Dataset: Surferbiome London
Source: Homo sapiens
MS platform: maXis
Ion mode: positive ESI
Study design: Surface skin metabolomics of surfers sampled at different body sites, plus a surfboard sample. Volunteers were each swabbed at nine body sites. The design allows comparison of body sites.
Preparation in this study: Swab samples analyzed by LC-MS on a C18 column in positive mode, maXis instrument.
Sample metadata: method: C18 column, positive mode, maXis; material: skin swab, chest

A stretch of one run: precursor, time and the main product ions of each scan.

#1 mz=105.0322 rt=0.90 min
# strong (>40%)
105.0324
# medium (10-40%)
104.1038 / 104.9187 / 105.0660 / 105.1387

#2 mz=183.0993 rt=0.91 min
# strong (>40%)
183.1009
# medium (10-40%)
95.0834 / 113.9630 / 114.0521 / 125.0604 / 141.9574 / 142.9558 / 147.0827 / 153.0583 / 155.0665 / 155.1038 / 156.1354 / 159.9669 / 160.9686 / 167.1041
# weak (<10%)
90.0636 / 95.9989 / 97.9693 / 107.0512 / 113.0967 / 117.9831 / 120.0694 / 123.0390 / 123.0787 / 124.0798 / 131.9720 / 139.0728 / 140.9734 / 141.0466 / 143.9963 / 164.0704 / 165.0470 / 165.0925 / 166.0851 / 177.9939 / 179.9912

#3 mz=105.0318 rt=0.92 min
# strong (>40%)
105.0311
# medium (10-40%)
95.5282

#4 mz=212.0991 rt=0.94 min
# strong (>40%)
105.0321 / 149.0582
# medium (10-40%)
150.0624
# weak (<10%)
93.9550 / 95.0468 / 98.9327 / 99.0553 / 106.0353 / 107.0355 / 110.9715 / 114.0647 / 119.0802 / 121.9542 / 125.0225 / 125.0577 / 127.0748 / 133.0719 / 133.1131 / 135.0097 / 135.0744 / 137.0965 / 143.0650 / 151.0380 / 151.0637 / 152.0637 / 156.9883 / 165.0604 / 188.0260 / 193.0914 / 195.1202 / 195.1742 / 195.1992 / 199.0563

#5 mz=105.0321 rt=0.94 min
# strong (>40%)
105.0327
# medium (10-40%)
84.9557 / 103.0537

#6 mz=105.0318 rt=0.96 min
# strong (>40%)
105.0322
# medium (10-40%)
104.0469 / 104.0692 / 104.8636 / 105.0609

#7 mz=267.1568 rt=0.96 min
# strong (>40%)
195.0491 / 267.1544
# medium (10-40%)
98.0685 / 105.0306 / 110.0623 / 111.0824 / 117.0885 / 117.9678 / 121.1017 / 127.0666 / 132.0967 / 135.0974 / 147.1402 / 154.0852 / 155.1060 / 164.1184 / 173.0871 / 177.1618 / 191.1158 / 197.0112 / 200.0867 / 209.1177 / 211.1077 / 215.1385 / 221.1542 / 230.0874 / 231.1359 / 232.1181 / 233.1125 / 233.1489 / 237.9785 / 239.2190 / 243.9802 / 246.0806 / 249.1492 / 258.0599

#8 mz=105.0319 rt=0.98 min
# strong (>40%)
105.0313
# medium (10-40%)
77.0379 / 95.0587

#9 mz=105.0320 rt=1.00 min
# strong (>40%)
105.0320
# medium (10-40%)
105.0510 / 105.0675

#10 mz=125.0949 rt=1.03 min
# strong (>40%)
125.0934
# medium (10-40%)
83.0446 / 97.0946 / 99.0751 / 107.0835

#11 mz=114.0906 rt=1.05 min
# strong (>40%)
114.0901
# weak (<10%)
80.0611 / 85.0637 / 86.0549 / 96.0787 / 97.0612

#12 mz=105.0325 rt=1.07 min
# strong (>40%)
105.0328
# medium (10-40%)
81.0138 / 81.0353 / 90.0182

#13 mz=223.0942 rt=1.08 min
# strong (>40%)
165.0597 / 197.0144 / 223.0906
# medium (10-40%)
122.0707 / 123.0787 / 124.0399 / 149.0248 / 150.9701 / 159.9688 / 161.1300 / 163.0965 / 165.0393 / 168.0484 / 169.0859 / 172.0533 / 178.0840 / 183.0994 / 187.0924 / 188.1025 / 189.1290 / 195.9945 / 205.1519 / 206.7923 / 213.7765 / 221.1664
# weak (<10%)
99.0396

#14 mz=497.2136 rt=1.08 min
# strong (>40%)
337.1047
# medium (10-40%)
261.1056 / 338.1063 / 365.1365
# weak (<10%)
154.0632 / 160.9874 / 170.0540 / 181.0878 / 185.0766 / 209.0135 / 215.0368 / 233.0704 / 245.0779 / 249.1464 / 255.1277 / 257.2563 / 259.0480 / 262.1212 / 281.1028 / 283.1607 / 293.0974 / 295.0438 / 297.1303 / 325.2784 / 327.1490 / 336.3377 / 337.1512 / 339.1090 / 341.1010 / 355.2619 / 365.1841 / 373.1089 / 375.1583 / 451.2952 / 455.0529 / 459.1327

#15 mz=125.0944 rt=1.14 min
# strong (>40%)
105.0858 / 107.0838 / 125.0949
# medium (10-40%)
84.9631 / 85.9555 / 97.1001 / 102.1317 / 123.0787

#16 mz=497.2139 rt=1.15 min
# strong (>40%)
337.1037
# medium (10-40%)
261.1102 / 338.1068
# weak (<10%)
137.0585 / 164.1926 / 183.1021 / 185.0850 / 188.0698 / 206.0668 / 209.0854 / 227.0524 / 233.0704 / 234.0760 / 237.1241 / 238.0372 / 245.7630 / 255.0357 / 259.0064 / 261.1447 / 269.1393 / 286.1725 / 289.1495 / 292.1215 / 295.0541 / 297.1303 / 323.0952 / 333.2026 / 339.1130 / 342.0011 / 347.1189 / 365.1348 / 366.1442 / 378.1326 / 419.0963 / 455.7740 / 461.0301

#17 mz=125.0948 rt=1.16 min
# strong (>40%)
83.0175 / 84.9571 / 88.0208 / 97.0653 / 106.9915 / 107.0818 / 108.0427 / 125.0933
# medium (10-40%)
107.9167

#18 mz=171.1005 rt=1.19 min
# strong (>40%)
86.0697 / 97.0202 / 97.1005 / 107.0819 / 108.0902 / 109.9457 / 110.0604 / 111.0437 / 125.0914 / 135.0744 / 137.0639 / 153.1270 / 155.1037 / 165.0954 / 171.1043

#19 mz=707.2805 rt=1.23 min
# strong (>40%)
365.1332
# medium (10-40%)
100.9039 / 195.0272 / 267.0633 / 280.0916 / 287.8799 / 313.1750 / 315.0739 / 336.9868 / 337.1073 / 338.1117 / 344.1637 / 346.0825 / 347.0484 / 358.1639 / 365.1764 / 366.1391 / 367.1353 / 368.1415 / 369.1186 / 371.0727 / 383.0887 / 386.9267 / 389.2057 / 395.1656 / 409.0446 / 426.0673 / 450.1008 / 470.1185 / 481.0425 / 494.1534 / 517.1045 / 563.9557 / 577.8624 / 609.0992 / 621.0789

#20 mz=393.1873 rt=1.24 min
# strong (>40%)
233.0773
# medium (10-40%)
87.0370 / 93.0670 / 113.1347 / 131.9324 / 175.1017 / 181.0795 / 195.0938 / 195.1233 / 197.0450 / 205.1177 / 221.0156 / 232.9369 / 235.0532 / 235.0837 / 239.0011 / 247.0642 / 294.2215 / 331.3329 / 335.0630 / 359.2709 / 372.0576 / 373.1757 / 377.3252 / 387.0284
# weak (<10%)
126.9727 / 155.0220 / 183.1022 / 184.9857 / 209.0797 / 234.0825 / 240.0625 / 259.1760 / 283.0269 / 329.1799 / 347.1855

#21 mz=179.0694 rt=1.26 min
# strong (>40%)
119.0587 / 121.0669 / 136.1092 / 137.0943 / 143.1083 / 159.9739 / 160.1022 / 169.0368 / 179.0669
# medium (10-40%)
134.0898 / 161.0821

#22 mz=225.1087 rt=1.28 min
# strong (>40%)
109.1156 / 193.0860 / 225.1091
# medium (10-40%)
81.0674 / 85.0987 / 90.0503 / 95.0488 / 99.0455 / 103.0760 / 105.0674 / 141.0889 / 143.1055 / 143.9533 / 151.1218 / 153.1393 / 157.0856 / 161.1476 / 165.1082 / 165.1261 / 166.1238 / 173.0507 / 175.9391 / 179.0735 / 181.1290 / 183.0958 / 185.0830 / 188.9649 / 189.1262 / 191.1436 / 197.0255 / 209.1198 / 209.1572 / 211.0156 / 212.0361 / 214.0672 / 215.0309

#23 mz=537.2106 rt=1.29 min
# strong (>40%)
337.1024
# medium (10-40%)
154.0533 / 196.9836 / 199.0620 / 225.1079 / 243.0637 / 260.1144 / 286.0581 / 287.0777 / 333.1807 / 338.1084 / 339.1052 / 365.1299
# weak (<10%)
176.0657 / 185.0830 / 188.9240 / 195.0605 / 209.0738 / 254.9562 / 281.1439 / 313.0167 / 328.7724 / 344.0295 / 345.0885 / 347.1817 / 350.1883 / 353.0846 / 373.1126 / 374.1539 / 388.0810 / 405.0102 / 415.0609 / 459.2519 / 473.0323 / 507.1316 / 517.1633

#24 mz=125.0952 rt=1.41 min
# strong (>40%)
79.0505 / 107.0861 / 125.0928
# medium (10-40%)
84.9558 / 100.9958 / 106.9401

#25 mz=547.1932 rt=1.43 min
# strong (>40%)
337.1051
# medium (10-40%)
233.0782 / 338.1103
# weak (<10%)
98.9149 / 113.0099 / 144.1561 / 173.0585 / 183.1060 / 188.0697 / 197.8466 / 205.0977 / 233.0066 / 234.0847 / 235.0791 / 235.0989 / 259.0863 / 259.9894 / 274.0070 / 306.1406 / 307.1466 / 328.1023 / 328.3508 / 332.1728 / 339.1110 / 340.1360 / 365.1409 / 383.9879 / 407.0530 / 407.1011 / 427.8212 / 484.3617 / 490.1668 / 531.1389 / 545.3474

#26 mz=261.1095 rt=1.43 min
# strong (>40%)
261.1113
# medium (10-40%)
143.1085 / 209.1543
# weak (<10%)
91.0490 / 95.0817 / 101.0597 / 125.0937 / 132.0375 / 139.0727 / 153.0877 / 161.1249 / 162.0092 / 163.0838 / 167.1039 / 169.0548 / 170.1188 / 184.0703 / 196.8553 / 198.9806 / 207.1010 / 207.1411 / 209.1195 / 216.0290 / 217.0722 / 225.0768 / 225.1096 / 225.1483 / 227.1632 / 228.1710 / 235.0928 / 238.9734 / 243.1584 / 243.2359 / 244.0333 / 245.0747 / 249.0428

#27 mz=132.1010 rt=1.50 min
# strong (>40%)
86.0943 / 132.0997
# medium (10-40%)
113.0608
# weak (<10%)
84.9558 / 111.0324

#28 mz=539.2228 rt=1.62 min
# strong (>40%)
337.1054
# medium (10-40%)
179.0667 / 181.0138 / 225.1074 / 226.1087 / 247.0514 / 268.0769 / 276.1002 / 281.0003 / 283.0299 / 335.0953 / 338.1081 / 365.1398 / 369.1946 / 371.0915 / 522.2245
# weak (<10%)
149.0732 / 167.0344 / 199.0001 / 201.1088 / 211.0934 / 215.0336 / 223.0985 / 225.1571 / 227.2679 / 246.1306 / 253.0235 / 326.0744 / 339.1869 / 369.1125 / 383.0883 / 409.0563 / 409.1568 / 413.1310 / 417.0797 / 443.0641

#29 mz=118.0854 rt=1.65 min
# strong (>40%)
118.0861
# medium (10-40%)
97.0222 / 98.0214 / 99.0712 / 100.0710 / 101.0577
# weak (<10%)
116.0328

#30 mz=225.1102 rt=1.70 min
# strong (>40%)
105.0348 / 143.1079 / 147.0778 / 147.1453 / 173.0612 / 177.1039 / 225.1093
# medium (10-40%)
93.0651 / 93.0785 / 97.9702 / 99.0119 / 99.0415 / 109.0617 / 111.0470 / 112.0863 / 113.1453 / 114.0839 / 123.0853 / 133.0628 / 133.0972 / 148.1187 / 151.1118 / 159.9689 / 161.0947 / 163.1093 / 165.1262 / 167.1091 / 178.9978 / 185.0804 / 185.1507 / 189.0906 / 207.0554 / 207.1326 / 207.1526 / 208.1437

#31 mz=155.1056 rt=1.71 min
# strong (>40%)
96.0495 / 98.9901 / 105.0348 / 106.0293 / 109.0660 / 109.0991 / 111.0973 / 113.9651 / 126.9974 / 137.1012 / 145.0214 / 146.1848
# medium (10-40%)
95.0508 / 95.0915 / 96.8950 / 127.0713 / 132.9734 / 137.0198 / 137.0594 / 139.1126 / 155.1084

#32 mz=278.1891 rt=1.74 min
# strong (>40%)
155.0824 / 278.1868
# medium (10-40%)
91.0529 / 97.0633 / 101.0577 / 103.8930 / 118.0825 / 123.0434 / 123.0831 / 135.1184 / 151.1460 / 156.0360 / 160.9888 / 163.0712 / 163.8464 / 165.1262 / 176.0737 / 185.0804 / 191.0805 / 192.0903 / 193.0917 / 199.9634 / 203.0804 / 204.9726 / 205.1038 / 220.0445 / 229.0307 / 233.0674 / 233.1342 / 237.0568 / 243.1586 / 244.1391 / 259.1089 / 267.0791 / 271.0080 / 275.0282

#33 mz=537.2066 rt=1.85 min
# strong (>40%)
337.1034
# medium (10-40%)
188.1217 / 215.0889 / 221.0772 / 225.1084 / 227.0580 / 289.0441 / 297.1125 / 317.1303 / 333.1729 / 336.9790 / 337.1400 / 338.1090 / 338.1586 / 339.0585 / 339.1133 / 350.2026 / 366.1451
# weak (<10%)
137.0544 / 157.9435 / 183.0949 / 190.1497 / 202.1445 / 209.0735 / 213.0878 / 223.0989 / 293.0968 / 299.1437 / 313.1568 / 318.1187 / 325.1236 / 333.1366 / 365.1469 / 368.3393 / 373.1197 / 409.1404

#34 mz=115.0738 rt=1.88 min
# strong (>40%)
115.0733
# medium (10-40%)
75.0220 / 97.0612 / 97.9956
# weak (<10%)
98.0586

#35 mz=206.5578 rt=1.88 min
# strong (>40%)
95.0448 / 105.0346 / 106.1090 / 119.8972 / 123.0829 / 125.9799 / 149.0731 / 151.0753 / 160.9884 / 161.1221 / 163.0734 / 169.0815 / 187.0975 / 188.0991 / 195.0436 / 205.0320
# medium (10-40%)
136.8451 / 140.0000 / 147.0486 / 153.0934 / 162.0849 / 165.1361 / 170.0952 / 181.0618 / 182.0207
# weak (<10%)
109.0470 / 118.0779

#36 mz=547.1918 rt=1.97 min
# strong (>40%)
337.1051
# medium (10-40%)
233.0788 / 338.1068
# weak (<10%)
142.0136 / 151.1092 / 169.0160 / 185.1126 / 187.0977 / 193.1135 / 204.1109 / 223.1038 / 226.0798 / 233.1218 / 233.1521 / 234.0848 / 235.0439 / 235.1052 / 249.1524 / 251.0796 / 252.1358 / 257.0393 / 257.1381 / 265.0490 / 291.0791 / 317.1306 / 337.1423 / 339.1143 / 340.3998 / 355.0443 / 365.1040 / 365.1488 / 369.1183 / 389.1427 / 405.1020 / 503.1907 / 513.1385

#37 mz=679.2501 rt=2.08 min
# strong (>40%)
337.1047 / 365.1371
# medium (10-40%)
338.1064 / 366.1385
# weak (<10%)
97.8757 / 149.0606 / 169.0469 / 185.0774 / 186.0821 / 197.8409 / 212.8240 / 223.1423 / 231.1228 / 232.0303 / 253.1500 / 258.2037 / 268.1420 / 292.0871 / 303.0908 / 332.1616 / 336.9334 / 337.1544 / 337.1935 / 337.3917 / 338.0090 / 339.8058 / 340.3141 / 361.2702 / 362.2494 / 402.0987 / 413.1876 / 467.2133 / 471.0970 / 475.1223 / 478.1558 / 528.9235

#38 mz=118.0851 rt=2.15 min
# strong (>40%)
118.0854
# medium (10-40%)
76.0328 / 100.9898

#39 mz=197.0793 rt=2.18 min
# strong (>40%)
151.0384 / 197.0795
# medium (10-40%)
99.0444 / 101.0556 / 106.0743 / 109.0720 / 109.0969 / 110.8605 / 123.0389 / 123.0830 / 125.0591 / 127.1093 / 128.0793 / 135.1229 / 136.0766 / 143.0816 / 150.1260 / 151.1058 / 153.0950 / 153.1245 / 155.1012 / 163.0736 / 166.0443 / 168.1024 / 173.0794 / 178.0839 / 179.0349 / 179.0653 / 179.1078 / 180.1537 / 181.0905 / 187.8080 / 192.9534
# weak (<10%)
139.0750 / 179.2211 / 181.0433

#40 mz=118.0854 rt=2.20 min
# strong (>40%)
118.0848
# medium (10-40%)
117.0994 / 117.9808 / 118.0625
